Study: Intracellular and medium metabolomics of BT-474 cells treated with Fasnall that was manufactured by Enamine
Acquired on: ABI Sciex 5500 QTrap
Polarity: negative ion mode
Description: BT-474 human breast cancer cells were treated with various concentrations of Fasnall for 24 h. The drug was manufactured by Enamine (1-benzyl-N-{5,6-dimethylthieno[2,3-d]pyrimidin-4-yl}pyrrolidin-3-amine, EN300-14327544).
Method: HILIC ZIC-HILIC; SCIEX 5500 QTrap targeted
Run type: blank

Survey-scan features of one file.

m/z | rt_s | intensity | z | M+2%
253.217 | 56 | 2.7e3 | - | -
255.230 | 82 | 4.0e4 | - | -
253.217 | 83 | 6.8e3 | - | -
269.249 | 83 | 4.0e3 | - | -
227.202 | 84 | 6.8e3 | - | -
253.217 | 109 | 1.6e3 | - | -
269.249 | 116 | 2.0e3 | - | -
73.030 | 171 | 5.1e5 | - | -
88.052 | 171 | 6.6e4 | - | -
59.014 | 172 | 8.6e5 | - | -
71.014 | 173 | 1.3e4 | - | -
87.009 | 173 | 7.7e3 | - | -
44.998 | 199 | 1.1e6 | - | -
78.960 | 216 | 1.6e2 | - | -
78.960 | 250 | 2.5e2 | - | -
78.960 | 266 | 2.5e2 | - | -
78.960 | 271 | 4.3e2 | - | -
78.960 | 284 | 4.3e2 | - | -
88.040 | 284 | 8.8e3 | - | -
78.960 | 334 | 4.9e2 | - | -
78.960 | 337 | 1.2e2 | - | -
79.957 | 349 | 8.0e2 | - | -
128.035 | 355 | 4.4e2 | - | -
128.035 | 366 | 6.6e2 | - | -
88.040 | 369 | 5.1e3 | - | -
78.960 | 369 | 6.1e2 | - | -
88.040 | 374 | 6.1e3 | - | -
88.040 | 377 | 5.2e3 | - | -
102.056 | 378 | 4.0e3 | - | -
128.035 | 382 | 7.6e2 | - | -
88.040 | 386 | 6.5e3 | - | -
120.012 | 389 | 9.9e3 | - | -
88.040 | 395 | 7.9e3 | - | -
99.009 | 395 | 2.8e3 | - | -
88.040 | 401 | 6.8e3 | - | -
71.014 | 402 | 5.6e4 | - | -
88.040 | 403 | 5.1e3 | - | -
71.014 | 410 | 4.4e4 | - | -
88.040 | 411 | 7.2e3 | - | -
74.007 | 414 | 8.1e2 | - | -
102.056 | 417 | 2.2e3 | - | -
88.040 | 422 | 6.2e3 | - | -
73.033 | 423 | 1.1e4 | - | -
120.012 | 423 | 2.3e3 | - | -
88.040 | 425 | 7.0e3 | - | -
102.056 | 426 | 2.2e3 | - | -
74.007 | 430 | 7.2e2 | - | -
88.040 | 431 | 6.2e3 | - | -
71.014 | 435 | 4.3e4 | - | -
87.009 | 442 | 3.1e3 | - | -
71.014 | 443 | 4.4e4 | - | -
120.012 | 452 | 1.2e4 | - | -
120.012 | 452 | 2.9e3 | - | -
99.009 | 462 | 2.5e3 | - | -
115.004 | 463 | 1.4e4 | - | -
88.040 | 466 | 6.8e3 | - | -
71.014 | 485 | 5.5e4 | - | -
71.014 | 491 | 5.6e4 | - | -
111.009 | 605 | 1.4e4 | - | -
173.009 | 616 | 3.5e3 | - | -
156.078 | 704 | 8.4e1 | - | -
131.083 | 768 | 5.3e3 | - | -
156.078 | 775 | 3.5e2 | - | -
156.078 | 840 | 8.0e1 | - | -
156.078 | 853 | 1.0e2 | - | -
156.078 | 863 | 1.0e2 | - | -
156.078 | 881 | 1.1e2 | - | -
156.078 | 904 | 9.2e1 | - | -
156.078 | 915 | 8.8e1 | - | -
156.078 | 918 | 8.4e1 | - | -
156.078 | 922 | 6.0e1 | - | -
156.078 | 924 | 7.2e1 | - | -
156.078 | 944 | 8.4e1 | - | -
156.078 | 951 | 6.0e1 | - | -
156.078 | 963 | 8.8e1 | - | -
156.078 | 971 | 9.2e1 | - | -
156.078 | 977 | 8.4e1 | - | -
156.078 | 983 | 7.2e1 | - | -
156.078 | 993 | 8.8e1 | - | -
156.078 | 1000 | 6.0e1 | - | -
156.078 | 1001 | 6.0e1 | - | -
156.078 | 1006 | 6.0e1 | - | -
